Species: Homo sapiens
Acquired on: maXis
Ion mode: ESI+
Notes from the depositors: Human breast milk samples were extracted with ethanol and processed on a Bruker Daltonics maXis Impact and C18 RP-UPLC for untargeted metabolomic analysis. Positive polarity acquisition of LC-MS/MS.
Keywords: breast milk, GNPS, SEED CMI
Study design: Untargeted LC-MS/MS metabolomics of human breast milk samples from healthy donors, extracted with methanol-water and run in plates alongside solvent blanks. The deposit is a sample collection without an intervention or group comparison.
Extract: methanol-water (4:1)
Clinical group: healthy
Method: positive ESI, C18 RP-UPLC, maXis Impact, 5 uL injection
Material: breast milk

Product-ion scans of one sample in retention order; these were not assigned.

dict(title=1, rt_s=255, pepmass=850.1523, moz=[183.1494, 226.1191, 323.1718, 327.1671, 341.1821, 436.2559, 438.2349, 439.2376, 511.2883, 624.3719], rel=[143, 645, 409, 142, 140, 154, 999, 242, 168, 171])

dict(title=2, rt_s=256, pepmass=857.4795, moz=[183.1504, 226.1181, 323.1717, 341.1825, 355.2329, 436.2567, 438.2353, 439.2364, 440.2447, 697.3757], rel=[176, 697, 414, 135, 203, 252, 999, 245, 144, 145])

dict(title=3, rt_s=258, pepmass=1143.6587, moz=[186.0755, 233.1324, 261.1244, 354.1749, 376.1879, 377.1912, 453.2446, 552.3109, 955.5665, 1143.6530], rel=[120, 125, 587, 221, 999, 239, 147, 127, 107, 223])

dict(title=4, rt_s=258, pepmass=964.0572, moz=[185.1289, 218.1131, 226.1187, 226.1510, 354.1786, 414.2396, 436.2550, 453.2397, 552.3180, 890.0267], rel=[504, 335, 547, 222, 999, 499, 198, 271, 215, 262])

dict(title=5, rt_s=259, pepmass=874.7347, moz=[101.0716, 110.0715, 169.1335, 183.1492, 199.1803, 211.1454, 227.1753, 230.1120, 280.1684, 415.2537], rel=[210, 270, 199, 192, 999, 268, 787, 182, 188, 213])

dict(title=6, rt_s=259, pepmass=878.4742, moz=[86.0982, 199.1795, 211.1456, 227.1759, 228.1770, 340.2626, 372.1560, 454.3002, 821.0681, 874.7272], rel=[215, 895, 283, 999, 331, 326, 213, 210, 233, 183])

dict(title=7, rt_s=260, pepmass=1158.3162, moz=[199.1790, 227.1749, 415.2541, 454.2975, 711.4023, 784.9366, 862.4745, 953.0270, 1143.6548, 1144.6539], rel=[566, 999, 389, 321, 309, 308, 389, 422, 669, 455])

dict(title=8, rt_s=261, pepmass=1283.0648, moz=[204.0854, 226.1189, 274.0942, 276.1172, 366.1387, 387.2015, 390.1614, 438.2350, 616.3244, 1283.0668], rel=[332, 272, 308, 565, 489, 218, 494, 999, 279, 576])

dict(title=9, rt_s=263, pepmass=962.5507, moz=[226.1195, 233.1284, 234.1295, 261.1233, 262.1275, 279.1355, 323.1720, 354.1766, 376.1871, 890.0271], rel=[266, 563, 179, 956, 205, 293, 257, 375, 999, 192])

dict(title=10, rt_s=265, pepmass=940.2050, moz=[211.1441, 226.1175, 233.1291, 261.1227, 279.1325, 354.1762, 376.1868, 436.2562, 453.2420, 552.3098], rel=[189, 570, 757, 999, 245, 374, 779, 194, 199, 189])

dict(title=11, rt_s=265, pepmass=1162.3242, moz=[226.1188, 244.1648, 327.1643, 469.2746, 511.2860, 624.3703, 687.3810, 687.8839, 1051.5944, 1052.5935], rel=[733, 548, 486, 421, 517, 489, 999, 721, 650, 461])

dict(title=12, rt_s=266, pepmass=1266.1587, moz=[138.0550, 168.0656, 186.0750, 204.0859, 274.0902, 292.1029, 366.1392, 367.1335, 512.2009, 666.3627], rel=[588, 536, 455, 999, 253, 170, 971, 160, 133, 138])

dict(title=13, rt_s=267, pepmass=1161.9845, moz=[138.0538, 168.0657, 183.1486, 204.0860, 226.1182, 274.0913, 366.1395, 410.2385, 452.2444, 687.3780], rel=[533, 616, 533, 999, 497, 522, 597, 720, 559, 482])

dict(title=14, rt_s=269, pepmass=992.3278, moz=[169.1330, 197.1274, 226.1191, 280.1653, 325.1868, 354.1751, 366.1395, 572.3265, 729.4036, 862.4697], rel=[659, 999, 663, 843, 817, 869, 684, 885, 737, 932])

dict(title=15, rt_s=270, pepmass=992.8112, moz=[169.1334, 183.1476, 197.1286, 205.1189, 211.1450, 280.1649, 325.1873, 608.3778, 721.4589, 729.4068], rel=[825, 576, 999, 738, 574, 973, 658, 615, 597, 562])

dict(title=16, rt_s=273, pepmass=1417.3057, moz=[204.0860, 226.1175, 323.1716, 327.1660, 366.1367, 436.2523, 511.2874, 624.3724, 1051.5973, 1186.0067], rel=[813, 635, 504, 495, 459, 613, 999, 710, 855, 520])

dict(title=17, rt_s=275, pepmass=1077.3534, moz=[169.1326, 183.1481, 197.1294, 280.1672, 417.2369, 426.2340, 438.2426, 572.3258, 862.4766, 863.4849], rel=[642, 605, 570, 796, 596, 590, 999, 794, 752, 621])

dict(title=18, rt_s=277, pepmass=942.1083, moz=[169.1328, 183.1496, 211.1450, 226.1176, 280.1659, 300.1707, 354.1776, 453.2464, 604.3343, 862.4838], rel=[456, 529, 461, 956, 413, 483, 999, 503, 372, 347])

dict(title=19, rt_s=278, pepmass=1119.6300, moz=[204.0876, 211.1432, 226.1188, 341.1820, 342.1851, 511.2859, 887.4789, 905.4880, 1051.5938, 1052.5999], rel=[163, 173, 987, 999, 202, 173, 231, 235, 270, 217])

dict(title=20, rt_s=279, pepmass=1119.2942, moz=[138.0564, 183.1490, 198.1239, 204.0860, 211.1441, 226.1197, 268.1621, 323.1716, 341.1822, 366.1384], rel=[207, 265, 210, 297, 209, 999, 228, 227, 622, 197])

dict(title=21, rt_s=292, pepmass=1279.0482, moz=[169.0967, 211.1440, 226.1180, 244.1643, 268.1648, 367.2347, 410.2404, 439.2494, 1016.5460, 1017.5594], rel=[554, 572, 999, 794, 712, 931, 931, 780, 677, 604])

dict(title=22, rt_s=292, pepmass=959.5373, moz=[183.1505, 211.1444, 226.1181, 268.1671, 326.1697, 340.1620, 410.2392, 584.3081, 584.8065, 776.4655], rel=[599, 513, 999, 319, 387, 453, 552, 383, 325, 335])

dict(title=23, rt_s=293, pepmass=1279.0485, moz=[211.1434, 226.1182, 268.1662, 282.1812, 367.2352, 410.2398, 480.3166, 566.3315, 776.4647, 1016.5433], rel=[530, 621, 981, 439, 791, 999, 580, 455, 418, 661])

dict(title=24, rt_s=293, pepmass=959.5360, moz=[183.1472, 198.1264, 211.1435, 226.1177, 244.1649, 326.1731, 410.2411, 439.2539, 584.3077, 889.5469], rel=[537, 490, 833, 999, 450, 454, 654, 472, 780, 486])

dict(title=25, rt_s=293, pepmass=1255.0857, moz=[226.1180, 268.1648, 340.1613, 367.2332, 410.2403, 453.2457, 911.4986, 1242.1661, 1242.6731, 1243.1725], rel=[984, 670, 509, 623, 720, 564, 999, 624, 804, 572])

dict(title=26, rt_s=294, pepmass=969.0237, moz=[183.1491, 198.1235, 211.1435, 226.1192, 229.1187, 244.1648, 326.1754, 354.1708, 366.1393, 942.4974], rel=[835, 303, 552, 999, 645, 440, 393, 305, 300, 317])

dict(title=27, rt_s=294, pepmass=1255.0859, moz=[211.1442, 226.1183, 268.1664, 340.1623, 367.2337, 410.2394, 453.2440, 480.3162, 566.3287, 911.4976], rel=[494, 933, 624, 599, 464, 999, 667, 493, 477, 617])

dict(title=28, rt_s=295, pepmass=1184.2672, moz=[183.1505, 197.1297, 211.1444, 226.1189, 323.1728, 410.2368, 436.2573, 511.2841, 624.3719, 697.3651], rel=[247, 256, 352, 999, 333, 295, 343, 312, 341, 280])

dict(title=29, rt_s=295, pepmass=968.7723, moz=[138.0538, 183.1492, 197.1292, 198.1215, 204.0862, 211.1435, 226.1165, 227.1200, 366.1373, 511.2896], rel=[314, 532, 263, 262, 323, 373, 999, 323, 211, 215])

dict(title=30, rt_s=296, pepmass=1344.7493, moz=[183.1496, 211.1441, 226.1183, 268.1647, 340.1655, 367.2355, 410.2394, 453.2433, 480.3176, 566.3268], rel=[395, 635, 747, 618, 528, 524, 999, 350, 474, 490])

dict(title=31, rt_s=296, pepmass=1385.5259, moz=[138.0542, 204.0817, 226.1197, 345.1755, 346.1802, 436.2526, 555.3135, 780.4150, 781.4304, 1385.5322], rel=[149, 151, 688, 999, 149, 413, 206, 239, 239, 320])

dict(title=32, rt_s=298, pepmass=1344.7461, moz=[211.1434, 226.1191, 268.1647, 282.1823, 340.1664, 367.2312, 410.2383, 453.2460, 480.3185, 566.3268], rel=[384, 853, 464, 530, 498, 492, 999, 579, 465, 521])

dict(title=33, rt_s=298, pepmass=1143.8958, moz=[183.1488, 211.1435, 226.1180, 323.1712, 381.2500, 436.2538, 511.2859, 598.3019, 624.3700, 1077.6108], rel=[375, 331, 999, 382, 572, 445, 280, 297, 438, 268])

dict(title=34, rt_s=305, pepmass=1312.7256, moz=[211.1435, 226.1205, 268.1640, 340.1608, 367.2342, 410.2387, 453.2442, 480.3201, 566.3262, 1072.5939], rel=[673, 618, 653, 706, 886, 999, 552, 536, 718, 506])

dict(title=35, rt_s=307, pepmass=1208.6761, moz=[198.1229, 211.1451, 226.1176, 323.1712, 436.2555, 438.2338, 439.2363, 511.2859, 624.3772, 1059.6095], rel=[107, 151, 451, 179, 142, 999, 183, 128, 145, 125])

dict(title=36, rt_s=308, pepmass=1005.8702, moz=[116.0700, 183.1497, 211.1431, 226.1165, 229.1541, 340.1636, 363.1657, 438.2338, 453.2476, 911.4945], rel=[294, 529, 508, 999, 365, 534, 326, 540, 416, 360])

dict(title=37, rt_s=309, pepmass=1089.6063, moz=[115.0857, 183.1485, 211.1446, 226.1189, 268.1295, 268.1651, 286.1381, 323.1708, 381.2115, 453.2451], rel=[230, 534, 321, 999, 246, 263, 317, 261, 230, 297])

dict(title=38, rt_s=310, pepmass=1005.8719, moz=[183.1509, 211.1421, 226.1185, 340.1602, 438.2302, 453.2448, 465.2112, 566.3257, 578.3020, 912.4987], rel=[576, 279, 999, 306, 211, 472, 202, 216, 243, 195])

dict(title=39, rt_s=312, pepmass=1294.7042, moz=[211.1433, 226.1184, 268.1660, 367.2331, 436.2549, 453.2460, 584.3064, 911.4977, 1074.5653, 1167.6124], rel=[322, 999, 324, 353, 299, 266, 342, 457, 302, 280])

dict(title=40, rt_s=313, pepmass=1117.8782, moz=[211.1441, 226.1186, 268.1636, 340.1625, 410.2398, 453.2449, 566.3294, 584.3049, 776.4639, 889.5427], rel=[426, 999, 397, 519, 590, 539, 589, 409, 461, 410])

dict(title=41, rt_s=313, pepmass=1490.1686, moz=[226.1176, 244.1645, 367.2337, 410.2390, 436.2539, 480.3148, 566.3256, 1072.6071, 1363.7181, 1364.7352], rel=[749, 475, 547, 999, 429, 417, 480, 413, 737, 613])

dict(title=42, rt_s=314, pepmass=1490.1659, moz=[211.1466, 226.1189, 244.1674, 340.1612, 345.1756, 367.2348, 410.2370, 566.3284, 1363.7202, 1364.7343], rel=[603, 692, 637, 577, 696, 967, 999, 489, 957, 856])

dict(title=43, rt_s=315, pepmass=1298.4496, moz=[169.0989, 183.1502, 211.1432, 226.1193, 310.2145, 323.1713, 410.2354, 436.2594, 862.4773, 1059.6215], rel=[225, 321, 403, 999, 171, 177, 354, 320, 188, 167])

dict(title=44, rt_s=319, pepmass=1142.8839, moz=[198.1238, 211.1445, 226.1180, 227.1064, 358.1967, 410.2416, 453.2430, 566.3361, 583.3051, 912.5001], rel=[158, 165, 560, 185, 999, 188, 166, 170, 514, 202])

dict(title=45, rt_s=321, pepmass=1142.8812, moz=[198.1237, 211.1429, 226.1181, 227.1046, 358.1979, 367.2292, 583.3076, 584.3145, 779.4302, 911.4919], rel=[215, 446, 861, 283, 999, 215, 756, 280, 285, 320])

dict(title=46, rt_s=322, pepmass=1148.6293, moz=[183.1490, 197.1295, 211.1431, 226.1187, 268.1613, 358.1965, 436.2563, 470.2421, 549.3344, 566.3314], rel=[397, 238, 539, 999, 222, 478, 330, 234, 191, 243])

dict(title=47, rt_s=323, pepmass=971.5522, moz=[136.0785, 183.1500, 211.1447, 226.1194, 323.1704, 340.1604, 358.1982, 453.2515, 583.3045, 624.3745], rel=[198, 495, 317, 999, 293, 209, 385, 292, 221, 223])

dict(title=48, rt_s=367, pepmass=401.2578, moz=[211.1001, 229.1095, 247.1215, 248.1256, 249.1548, 265.1314, 266.1350, 283.1428], rel=[107, 198, 600, 71, 76, 999, 100, 77])

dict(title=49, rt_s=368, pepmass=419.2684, moz=[211.1014, 229.1102, 247.1211, 248.1244, 265.1323, 266.1347, 283.1427], rel=[137, 168, 615, 76, 999, 83, 115])

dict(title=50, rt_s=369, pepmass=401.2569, moz=[211.0986, 229.1106, 247.1218, 248.1279, 249.1530, 265.1315, 266.1346, 283.1407], rel=[131, 214, 553, 71, 69, 999, 136, 106])

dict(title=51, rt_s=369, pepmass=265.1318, moz=[105.0076, 108.9983, 128.9839, 159.0313, 211.1028, 229.1082, 247.1215, 248.1309, 265.1325], rel=[25, 27, 43, 28, 125, 270, 739, 34, 999])

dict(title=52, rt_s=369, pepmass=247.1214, moz=[105.0005, 184.9475, 202.1265, 211.1000, 212.1037, 228.2252, 229.0245, 229.1123, 230.1103, 247.1234], rel=[86, 97, 87, 277, 119, 102, 85, 272, 82, 999])

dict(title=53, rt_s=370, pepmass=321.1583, moz=[131.0018, 149.0117, 167.0233, 211.1008, 229.1168, 247.1205, 248.1145, 265.1325, 283.1385, 321.1613], rel=[221, 361, 218, 233, 141, 294, 107, 999, 99, 145])

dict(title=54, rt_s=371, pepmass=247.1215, moz=[97.0296, 155.9433, 167.0206, 170.0606, 188.0637, 211.1009, 215.0966, 229.1080, 230.1172, 247.1219], rel=[110, 113, 111, 120, 102, 298, 126, 242, 219, 999])

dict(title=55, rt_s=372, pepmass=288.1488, moz=[113.0667, 211.0998, 212.1028, 229.1093, 230.1134, 247.1202, 248.1291, 265.1322, 266.1354, 283.1429], rel=[47, 182, 54, 316, 79, 696, 76, 999, 115, 254])

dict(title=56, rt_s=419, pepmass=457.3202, moz=[239.1323, 240.1351, 257.1422, 275.1528, 276.1552, 277.1848, 293.1628, 294.1658, 311.1747], rel=[122, 32, 270, 999, 122, 50, 440, 61, 41])

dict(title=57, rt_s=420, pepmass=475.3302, moz=[239.1323, 240.1305, 257.1437, 258.1462, 275.1525, 276.1564, 293.1637, 311.1814, 439.3043], rel=[240, 38, 260, 74, 999, 176, 582, 80, 46])

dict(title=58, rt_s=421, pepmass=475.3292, moz=[215.0244, 239.1278, 257.1420, 275.1539, 276.1552, 277.1616, 293.1654, 294.1674, 311.1764], rel=[33, 147, 253, 999, 151, 41, 572, 61, 91])

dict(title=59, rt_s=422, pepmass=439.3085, moz=[150.0138, 219.2124, 239.1308, 257.1417, 259.0923, 275.1526, 276.1574, 293.1604, 325.8851, 338.9495], rel=[42, 42, 232, 409, 42, 999, 195, 398, 47, 43])

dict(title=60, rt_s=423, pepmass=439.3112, moz=[239.1343, 240.1322, 257.1421, 258.1501, 275.1523, 276.1552, 293.1615, 294.1632, 311.1765], rel=[122, 33, 158, 35, 999, 176, 424, 46, 62])
